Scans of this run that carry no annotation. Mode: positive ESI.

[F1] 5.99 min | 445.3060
mz	intensity
114.0920	100
445.3097	36
221.1920	34
428.2921	28
155.1437	25
337.2411	24
177.1343	22
148.1217	22
441.2849	21
210.1830	20

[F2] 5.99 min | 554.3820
mz	intensity
341.2419	100
114.0886	87
114.0957	52
341.2643	51
228.1569	49
210.1521	39
268.2200	39
482.3723	38
425.3222	32
481.8747	29

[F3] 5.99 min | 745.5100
mz	intensity
745.5151	100
716.7885	2
731.0832	2
609.7136	2
450.1711	1
645.4687	1
310.2170	1
237.1508	1
328.1699	1
455.0078	1

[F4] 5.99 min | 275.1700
mz	intensity
105.0739	100
145.1001	66
119.0890	54
133.1001	54
131.0925	33
187.1166	32
91.0539	32
105.0672	30
173.1438	29
93.0683	28

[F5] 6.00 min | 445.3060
mz	intensity
114.0933	100
445.3073	52
100.1161	30
210.1470	28
359.1194	24
135.0852	21
242.0908	21
196.1754	20
346.1306	19
247.2150	18

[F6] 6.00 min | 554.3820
mz	intensity
114.0918	100
341.2455	36
228.1589	32
425.8255	26
409.3294	23
482.3926	21
482.3670	20
431.8258	18
409.8292	17
481.8717	16

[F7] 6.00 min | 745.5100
mz	intensity
745.5175	100
723.8215	2
216.9198	2
465.2618	2
536.4067	1
213.1054	1
177.0984	1
696.4188	1
717.5489	1
713.4848	1

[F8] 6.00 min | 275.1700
mz	intensity
105.0704	100
119.0889	62
91.0543	58
147.1171	46
117.0710	45
145.1020	32
131.0840	31
91.0610	23
93.0722	21
143.0863	20

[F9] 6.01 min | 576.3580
mz	intensity
466.0858	100
135.0827	79
456.7860	67
273.1487	43
327.2349	37
558.3257	35
431.2652	34
341.2587	33
489.3911	32
174.1100	32

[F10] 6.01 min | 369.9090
mz	intensity
114.0959	100
114.0877	54
155.1369	45
210.1552	27
213.1987	27
196.1728	25
148.1200	20
326.2838	19
209.1650	17
236.1683	16

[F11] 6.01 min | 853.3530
mz	intensity
315.1132	100
853.3635	58
707.2877	29
662.2544	20
707.2640	18
316.1108	14
663.2751	12
708.2989	12
316.1272	11
825.3393	9

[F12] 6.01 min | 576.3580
mz	intensity
203.0852	100
265.1108	80
210.1513	72
472.2396	72
541.2292	65
490.2748	64
512.3740	61
438.3308	59
137.0961	57
533.1119	56

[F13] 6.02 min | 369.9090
mz	intensity
114.0923	100
196.1806	41
164.1167	24
115.1005	22
209.1648	20
323.2393	18
135.0869	18
182.1532	18
288.1949	18
148.1250	16

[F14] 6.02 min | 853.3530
mz	intensity
315.1122	100
853.3586	80
707.2818	69
708.2876	21
708.3156	21
662.2601	20
825.3533	18
315.1274	17
663.2539	17
316.1200	16

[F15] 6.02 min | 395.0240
mz	intensity
219.1749	100
149.0242	44
177.0877	26
229.0496	20
220.1792	14
207.0671	13
171.0080	9
196.1719	8
377.2143	8
118.0596	6

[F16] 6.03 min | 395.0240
mz	intensity
219.1736	100
149.0243	49
207.0666	33
177.0888	20
229.0498	19
171.0066	18
196.1761	13
118.0515	8
209.0902	7
220.1934	5

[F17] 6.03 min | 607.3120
mz	intensity
377.0462	100
524.8813	99
171.1097	82
547.2849	81
275.2079	80
508.3466	69
289.2380	66
400.1981	58
217.1259	56
598.9468	56

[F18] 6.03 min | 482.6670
mz	intensity
114.0944	100
324.7686	48
114.0850	43
155.1307	33
434.4816	33
361.3050	32
210.1475	32
228.1590	32
268.2099	30
340.2867	29

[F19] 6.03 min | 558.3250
mz	intensity
133.0857	100
541.3196	61
347.2086	42
175.1181	38
117.0553	36
231.1639	36
540.3378	34
161.0882	30
118.0667	29
380.1264	25

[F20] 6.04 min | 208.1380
mz	intensity
84.9604	100
79.0584	27
115.0608	15
93.0718	10
145.1010	9
95.0888	9
167.0807	7
180.0902	7
105.0796	7
107.0862	6

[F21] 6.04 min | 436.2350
mz	intensity
360.2004	100
419.1843	78
436.2301	73
199.1489	58
181.0896	57
96.0858	52
326.2878	52
396.1827	51
114.0927	46
100.1098	46

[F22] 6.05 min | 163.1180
mz	intensity
77.0410	100
91.0590	44
79.0577	38
79.0498	35
91.0529	34
95.0861	28
105.0728	24
94.0776	20
93.0690	20
105.0795	17

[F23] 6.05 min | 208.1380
mz	intensity
84.9607	100
95.0890	13
91.0563	7
208.1343	7
107.0841	6
105.0676	6
82.0651	6
130.0699	6
93.0695	6
109.0672	5

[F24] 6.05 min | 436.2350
mz	intensity
436.2386	100
213.1992	46
121.1105	45
318.1369	42
145.1065	41
210.0480	37
172.1303	36
232.1268	36
114.0904	34
418.2502	34

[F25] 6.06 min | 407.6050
mz	intensity
114.0906	100
268.2174	39
114.1001	34
210.1521	25
389.2343	21
349.1975	20
155.1388	18
351.1721	18
228.1622	16
326.1870	15

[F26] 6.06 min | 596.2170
mz	intensity
149.0236	100
473.1421	44
281.0989	27
193.0483	11
474.1530	10
473.1626	10
89.0624	10
281.1151	10
133.0874	5
237.0711	4

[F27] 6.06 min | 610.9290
mz	intensity
602.4349	100
538.4053	89
529.3940	83
601.9458	82
545.4027	59
341.2511	59
538.9187	57
538.9008	55
593.4362	52
228.1612	50

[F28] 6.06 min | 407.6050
mz	intensity
114.0899	100
114.0968	47
308.1641	25
351.1688	19
220.1888	19
389.2389	17
292.2332	15
347.1485	14
213.1991	14
326.2862	13

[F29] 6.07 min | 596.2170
mz	intensity
149.0238	100
473.1458	31
281.1026	27
237.0808	12
474.1500	11
193.0496	9
89.0601	8
228.1613	4
237.0691	4
325.1250	4

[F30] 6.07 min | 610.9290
mz	intensity
602.4410	100
601.9426	85
341.2504	73
228.1612	69
538.4096	57
481.8685	37
245.1854	31
602.9483	30
454.3353	29
381.3026	26

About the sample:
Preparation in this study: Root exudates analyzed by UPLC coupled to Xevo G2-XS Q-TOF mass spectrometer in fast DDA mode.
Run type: pooled QC
Data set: CoverCrop RootExudates LCMS/MS DDA
